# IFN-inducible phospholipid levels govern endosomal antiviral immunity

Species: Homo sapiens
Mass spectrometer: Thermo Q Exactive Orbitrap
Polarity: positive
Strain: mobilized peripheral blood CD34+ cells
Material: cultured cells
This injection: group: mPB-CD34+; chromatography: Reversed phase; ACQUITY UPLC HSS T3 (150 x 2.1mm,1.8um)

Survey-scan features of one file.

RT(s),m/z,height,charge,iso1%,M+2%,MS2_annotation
23,170.1541,3.3e5,-,-,-,
29,181.0286,3.5e5,-,-,-,
50,560.0793,4.0e5,1,20,5,C15H24N5O14P2+
50,405.0094,2.7e5,-,-,-,
50,608.0890,2.4e5,1,19,5,
50,584.0890,1.3e5,1,18,-,
51,181.0286,3.5e5,-,-,-,
53,613.1589,7.8e5,1,28,11,
53,428.0366,5.1e5,-,-,-,
53,322.0769,4.4e5,1,13,3,
53,131.7297,4.1e5,-,-,-,
54,345.0867,4.9e7,1,22,3,
54,333.0862,8.9e5,1,11,4,
54,225.2092,1.6e5,-,-,-,
54,416.8602,1.6e5,-,-,-,
54,392.8817,1.5e5,-,-,-,
54,438.8422,1.4e5,-,-,-,
55,148.0604,8.9e6,1,6,1,
55,134.0448,8.8e5,-,-,-,
55,361.0816,5.5e5,1,22,-,
55,430.8616,2.0e5,-,-,-,
55,308.0912,1.4e5,-,-,-,
56,130.0500,2.8e6,1,6,-,
56,713.0663,2.7e6,1,13,80,
56,711.0693,2.2e6,1,16,-,
56,348.0700,1.5e6,1,11,2,
56,159.0417,1.2e6,1,3,-,
56,446.0534,1.2e6,-,-,-,
56,717.0604,1.2e6,-,-,-,
56,444.0564,1.1e6,-,-,-,
56,709.0724,1.1e6,-,-,-,
56,448.0504,8.2e5,-,-,-,
56,391.0530,5.9e5,-,-,-,
56,170.1539,5.6e5,-,-,-,
56,393.0500,5.5e5,-,-,-,
56,499.0566,5.4e5,-,-,-,
56,719.0574,5.0e5,-,-,-,
56,501.0537,4.5e5,-,-,-,
56,497.0596,4.3e5,-,-,-,
56,196.9610,3.9e5,-,-,-,
56,450.0475,3.2e5,-,-,-,
56,707.0753,2.5e5,-,-,-,
56,1198.0833,2.5e5,-,-,-,
56,389.0561,2.5e5,-,-,-,
56,1190.0957,2.3e5,-,-,-,
56,554.0565,2.3e5,-,-,-,
56,503.0507,2.1e5,-,-,-,
56,171.0764,1.6e5,-,-,-,
56,344.0416,1.6e5,-,-,-,
56,335.9317,1.6e5,-,-,-,
56,220.1180,1.5e5,-,-,-,
56,721.0540,1.5e5,-,-,-,
56,495.0624,1.4e5,-,-,-,
56,239.1058,2.5e7,1,8,4,
56,258.1100,7.9e6,-,-,-,C8H21NO6P+
56,139.0502,2.6e6,1,7,-,
56,338.0501,1.9e6,-,-,-,
56,340.0473,1.5e6,-,-,-,
56,336.0530,1.0e6,-,-,-,
56,342.0443,5.9e5,-,-,-,
56,179.0405,4.5e5,-,-,-,
56,442.0594,4.4e5,-,-,-,
56,177.0434,4.2e5,-,-,-,
56,1194.0898,4.1e5,-,-,-,
56,285.0467,4.0e5,-,-,-,
56,1196.0867,3.9e5,-,-,-,
56,1192.0926,3.6e5,-,-,-,
56,395.0472,3.3e5,-,-,-,
56,287.0436,2.6e5,-,-,-,
56,283.0495,2.3e5,-,-,-,
56,658.0663,1.7e5,-,-,-,
56,181.0375,1.6e5,-,-,-,
57,262.9067,8.6e6,-,-,-,
57,184.0733,1.6e6,-,-,-,Phosphocholine; C5H15NO4P [M]+
57,261.0879,1.4e6,-,-,-,
58,164.9300,3.2e7,-,-,-,
58,142.9480,1.0e7,-,-,-,
58,222.8885,6.2e6,-,-,-,
58,280.8471,5.0e6,-,-,-,
58,282.8441,3.1e6,-,-,-,
58,224.8856,2.1e6,-,-,-,
59,198.8620,3.2e6,-,-,-,
59,196.8650,3.2e6,-,-,-,
59,302.8290,2.7e6,-,-,-,
59,304.8261,1.7e6,-,-,-,
59,244.9538,5.1e7,1,5,33,
59,466.9186,9.9e6,1,9,58,
59,220.9094,9.0e6,-,-,-,
59,384.9154,8.0e6,1,6,65,
59,222.9064,6.3e6,-,-,-,
59,420.8264,4.0e6,-,-,-,
59,524.8773,3.9e6,-,-,-,
59,302.9124,3.7e6,-,-,-,
59,502.8285,2.8e6,-,-,-,
59,606.8801,2.8e6,-,-,-,
59,278.8680,2.6e6,-,-,-,
59,608.8778,2.6e6,-,-,-,
59,304.9094,2.4e6,-,-,-,
59,162.9508,2.1e6,-,-,-,
59,283.0696,1.9e6,-,-,-,
